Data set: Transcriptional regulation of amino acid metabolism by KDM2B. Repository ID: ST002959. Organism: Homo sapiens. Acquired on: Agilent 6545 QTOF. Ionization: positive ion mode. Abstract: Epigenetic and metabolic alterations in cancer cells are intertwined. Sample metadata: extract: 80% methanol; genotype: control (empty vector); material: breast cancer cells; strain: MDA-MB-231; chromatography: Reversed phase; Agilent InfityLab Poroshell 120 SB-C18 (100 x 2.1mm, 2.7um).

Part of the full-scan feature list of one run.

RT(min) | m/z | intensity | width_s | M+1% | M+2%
3.68 | 401.213 | 3.5e5 | 4 | 14 | -
3.68 | 169.060 | 3.3e5 | 4 | - | -
3.69 | 181.987 | 1.6e6 | 221 | - | -
3.69 | 114.055 | 2.5e5 | 7 | - | -
3.69 | 367.150 | 1.9e5 | 4 | 20 | -
3.71 | 90.055 | 2.7e5 | 4 | - | -
3.71 | 267.134 | 2.6e5 | 3 | - | -
3.71 | 419.122 | 1.8e5 | 4 | 16 | -
3.72 | 281.112 | 8.0e5 | 4 | 13 | -
3.75 | 91.039 | 2.0e5 | 38 | - | -
3.77 | 260.160 | 4.4e5 | 4 | 11 | -
3.77 | 360.139 | 3.0e5 | 4 | 14 | -
3.77 | 378.133 | 2.3e5 | 4 | 16 | -
3.78 | 267.097 | 8.3e5 | 4 | - | -
3.82 | 380.111 | 7.4e5 | 4 | 16 | -
3.83 | 247.128 | 1.6e6 | 4 | 12 | -
3.85 | 134.996 | 7.9e5 | 72 | - | -
3.87 | 149.012 | 8.0e5 | 37 | - | -
3.87 | 483.120 | 4.0e5 | 4 | 21 | 7
3.87 | 371.191 | 3.1e5 | 4 | 17 | -
3.87 | 264.077 | 1.6e5 | 3 | 19 | -
3.88 | 185.973 | 2.0e5 | 43 | - | -
3.89 | 204.123 | 1.6e6 | 6 | 10 | -
3.89 | 248.148 | 2.1e5 | 4 | - | -
3.91 | 127.039 | 4.5e5 | 24 | - | -
3.91 | 235.110 | 3.3e5 | 3 | - | -
3.91 | 464.372 | 2.8e5 | 69 | - | -
3.91 | 667.168 | 1.6e5 | 4 | 30 | -
3.92 | 144.065 | 1.1e6 | 5 | - | -
3.93 | 114.091 | 2.8e5 | 12 | - | -
3.93 | 399.186 | 1.7e5 | 8 | - | -
3.93 | 272.160 | 1.7e5 | 6 | - | -
3.94 | 105.070 | 4.3e5 | 5 | - | -
3.94 | 271.074 | 1.5e5 | 8 | - | -
3.95 | 91.055 | 1.4e6 | 5 | 5 | -
3.95 | 94.042 | 1.2e6 | 5 | - | -
3.95 | 430.081 | 8.5e5 | 4 | 31 | -
3.95 | 93.070 | 7.4e5 | 5 | - | -
3.95 | 714.233 | 4.7e5 | 3 | - | -
3.95 | 550.160 | 4.0e5 | 3 | - | -
3.95 | 311.008 | 3.3e5 | 5 | - | -
3.95 | 353.146 | 3.0e5 | 3 | - | -
3.95 | 584.392 | 2.4e5 | 4 | - | -
3.95 | 219.133 | 2.3e5 | 3 | - | -
3.95 | 125.059 | 1.8e5 | 5 | - | -
3.95 | 139.086 | 1.8e5 | 149 | - | -
3.95 | 515.216 | 1.8e5 | 3 | - | -
3.95 | 143.070 | 1.7e5 | 11 | - | -
3.95 | 143.959 | 1.5e5 | 17 | - | -
3.95 | 215.139 | 1.5e5 | 16 | - | -
3.96 | 237.086 | 1.3e6 | 4 | 14 | -
3.96 | 266.010 | 7.0e5 | 6 | 18 | -
3.96 | 109.065 | 5.7e5 | 5 | - | -
3.96 | 549.155 | 3.6e5 | 4 | - | -
3.96 | 534.190 | 3.3e5 | 3 | - | -
3.96 | 148.075 | 2.6e5 | 4 | - | -
3.96 | 193.987 | 2.1e5 | 8 | - | -
3.96 | 585.130 | 2.1e5 | 5 | - | -
3.96 | 180.101 | 1.9e5 | 24 | - | -
3.96 | 420.052 | 1.7e5 | 5 | - | -
3.96 | 283.013 | 1.6e5 | 5 | - | -
3.96 | 369.111 | 1.5e5 | 4 | - | -
3.97 | 297.028 | 1.3e6 | 6 | 11 | -
3.97 | 211.144 | 4.9e5 | 7 | - | -
3.97 | 293.116 | 4.5e5 | 4 | - | -
3.97 | 306.081 | 1.8e5 | 5 | - | -
3.97 | 138.091 | 1.7e5 | 5 | - | -
3.97 | 385.083 | 1.6e5 | 5 | - | -
3.97 | 615.970 | 1.6e5 | 141 | - | -
3.97 | 153.091 | 1.5e5 | 135 | - | -
3.97 | 415.117 | 1.5e5 | 5 | - | -
4.02 | 114.055 | 2.7e5 | 6 | - | -
4.02 | 180.159 | 1.8e5 | 3 | - | -
4.03 | 246.144 | 4.1e5 | 4 | 14 | 27
4.03 | 235.168 | 1.5e5 | 54 | - | -
4.06 | 194.117 | 4.9e5 | 50 | - | -
4.06 | 268.103 | 2.7e5 | 4 | - | -
4.07 | 282.119 | 1.5e5 | 4 | - | -
4.08 | 211.107 | 4.8e5 | 4 | 11 | -
4.09 | 221.092 | 4.1e5 | 11 | - | -
4.10 | 543.174 | 1.1e6 | 4 | 24 | 4
4.12 | 232.154 | 1.1e6 | 4 | 11 | -
4.12 | 272.091 | 1.1e6 | 5 | 24 | -
4.12 | 265.121 | 4.8e5 | 4 | - | -
4.13 | 206.102 | 3.3e5 | 5 | 10 | -
4.13 | 234.133 | 2.9e5 | 6 | - | -
4.14 | 263.095 | 1.1e6 | 4 | 11 | -
4.14 | 319.113 | 2.6e5 | 4 | 16 | -
4.14 | 472.239 | 2.0e5 | 4 | 21 | -
4.18 | 564.347 | 1.5e5 | 5 | 61 | -
4.19 | 215.048 | 4.3e5 | 4 | - | -
4.19 | 376.567 | 3.8e5 | 6 | 72 | -
4.19 | 310.127 | 3.2e5 | 9 | 20 | -
4.19 | 102.970 | 2.6e5 | 65 | - | -
4.19 | 332.180 | 1.9e5 | 6 | 19 | -
4.20 | 373.614 | 1.8e5 | 5 | 10 | -
4.20 | 208.063 | 1.5e5 | 4 | - | -
4.22 | 295.128 | 5.8e5 | 4 | 17 | -
4.22 | 158.096 | 2.0e5 | 31 | - | -
4.24 | 311.123 | 3.1e5 | 4 | 16 | -
4.24 | 370.166 | 1.8e5 | 4 | 24 | -
4.24 | 319.149 | 1.5e5 | 4 | - | -
4.25 | 219.134 | 1.6e6 | 4 | - | -
4.26 | 192.086 | 2.1e5 | 5 | - | -
4.27 | 281.148 | 1.3e6 | 4 | 16 | -
4.27 | 268.103 | 3.2e5 | 234 | - | -
4.27 | 227.102 | 3.2e5 | 5 | - | -
4.27 | 283.122 | 1.8e5 | 6 | - | -
4.27 | 189.123 | 1.6e5 | 5 | - | -
4.28 | 261.144 | 5.9e5 | 4 | - | -
4.28 | 251.077 | 2.5e5 | 4 | - | -
4.29 | 439.181 | 4.7e5 | 4 | 23 | 6
4.29 | 160.096 | 3.5e5 | 4 | - | -
4.31 | 247.128 | 1.4e6 | 5 | - | -
4.33 | 491.143 | 5.9e5 | 4 | 21 | -
4.38 | 260.160 | 7.3e5 | 5 | 9 | -
4.38 | 345.111 | 4.3e5 | 5 | 15 | -
4.38 | 357.110 | 2.3e5 | 4 | 23 | -
4.39 | 263.069 | 2.9e5 | 6 | - | -
4.39 | 464.763 | 1.8e5 | 4 | 58 | -
4.40 | 483.120 | 9.8e5 | 4 | 19 | 9
4.40 | 449.223 | 3.0e5 | 4 | 22 | -
4.41 | 434.123 | 1.1e6 | 4 | 17 | 4
4.43 | 204.086 | 3.0e5 | 4 | - | -
4.44 | 134.996 | 8.1e5 | 308 | - | -
4.44 | 352.694 | 4.2e5 | 4 | 31 | -
4.44 | 254.068 | 1.8e5 | 4 | - | -
4.46 | 223.107 | 3.9e5 | 3 | - | -
4.47 | 238.107 | 7.7e5 | 3 | - | -
4.47 | 161.981 | 3.8e5 | 302 | - | -
4.47 | 669.185 | 1.8e5 | 4 | 33 | 12
4.49 | 158.081 | 2.0e5 | 5 | - | -
4.50 | 333.165 | 2.7e5 | 4 | - | -
4.50 | 422.248 | 1.5e5 | 3 | - | -
4.51 | 247.101 | 1.3e6 | 4 | 25 | -
4.51 | 493.196 | 1.1e6 | 4 | 28 | 22
4.51 | 335.197 | 3.0e5 | 3 | - | -
4.51 | 484.286 | 2.8e5 | 3 | - | -
4.51 | 367.187 | 2.7e5 | 4 | 18 | -
4.51 | 328.086 | 1.9e5 | 4 | - | -
4.51 | 317.038 | 1.8e5 | 4 | - | -
4.51 | 306.063 | 1.5e5 | 3 | - | -
4.52 | 184.096 | 1.1e6 | 4 | - | -
4.52 | 492.138 | 1.0e6 | 3 | - | -
4.52 | 320.043 | 6.7e5 | 4 | 11 | 42
4.52 | 245.117 | 6.4e5 | 6 | - | -
4.52 | 90.055 | 5.4e5 | 5 | - | -
4.52 | 439.227 | 4.9e5 | 3 | 21 | -
4.52 | 447.214 | 4.2e5 | 3 | - | -
4.52 | 473.209 | 4.2e5 | 3 | 29 | -
4.52 | 304.069 | 4.2e5 | 4 | - | -
4.52 | 518.268 | 3.7e5 | 4 | 24 | -
4.52 | 305.055 | 3.6e5 | 4 | - | -
4.52 | 258.074 | 3.5e5 | 4 | - | -
4.52 | 98.023 | 2.7e5 | 4 | - | -
4.52 | 477.176 | 2.6e5 | 3 | 25 | -
4.52 | 472.213 | 2.4e5 | 3 | - | -
4.52 | 469.195 | 2.3e5 | 3 | - | -
4.52 | 517.271 | 2.0e5 | 3 | - | -
4.52 | 492.272 | 1.8e5 | 3 | - | -
4.52 | 483.144 | 1.5e5 | 3 | - | -
4.53 | 290.175 | 7.9e5 | 7 | - | -
4.53 | 307.186 | 4.3e5 | 5 | 13 | -
4.53 | 309.005 | 3.0e5 | 6 | - | -
4.54 | 346.160 | 3.0e5 | 4 | - | -
4.56 | 189.123 | 8.5e5 | 5 | - | -
4.58 | 209.101 | 3.6e5 | 4 | - | -
4.58 | 254.159 | 3.5e5 | 4 | - | -
4.58 | 226.128 | 2.3e5 | 4 | - | -
4.58 | 293.115 | 2.0e5 | 4 | 12 | -
4.58 | 477.163 | 1.6e5 | 3 | 21 | -
4.59 | 104.107 | 4.4e5 | 140 | - | -
4.60 | 218.138 | 3.6e5 | 6 | - | -
4.60 | 274.646 | 1.5e5 | 4 | - | -
4.62 | 194.007 | 2.6e5 | 45 | - | -
4.63 | 302.195 | 4.5e5 | 4 | 13 | -
4.63 | 188.091 | 1.8e5 | 5 | - | -
4.64 | 240.180 | 7.0e5 | 4 | - | -
4.64 | 243.133 | 6.4e5 | 4 | 11 | -
4.64 | 212.149 | 5.2e5 | 4 | - | -
4.65 | 152.128 | 1.2e6 | 4 | - | -
4.65 | 180.159 | 7.2e5 | 4 | - | -
4.65 | 135.101 | 6.4e5 | 4 | - | -
4.66 | 449.223 | 2.5e5 | 4 | 24 | -
4.69 | 359.102 | 1.5e5 | 4 | - | -
4.70 | 222.112 | 1.1e6 | 4 | 13 | -
4.70 | 362.101 | 5.8e5 | 4 | 15 | -
4.70 | 407.159 | 5.2e5 | 4 | 17 | -
4.70 | 379.127 | 1.7e5 | 4 | 16 | -
4.71 | 382.196 | 4.2e5 | 4 | - | -
4.74 | 361.105 | 1.8e5 | 4 | - | -
4.76 | 366.165 | 3.0e5 | 4 | 21 | -
4.77 | 152.070 | 1.5e5 | 10 | - | -
4.80 | 146.117 | 1.2e6 | 6 | 8 | -
4.81 | 231.170 | 3.1e5 | 4 | - | -
4.81 | 417.216 | 1.6e5 | 5 | 40 | -
4.82 | 194.048 | 6.6e5 | 3 | - | -
4.82 | 208.063 | 3.2e5 | 5 | - | -
4.83 | 239.106 | 3.6e5 | 5 | 10 | -
4.84 | 218.138 | 6.6e5 | 4 | - | -
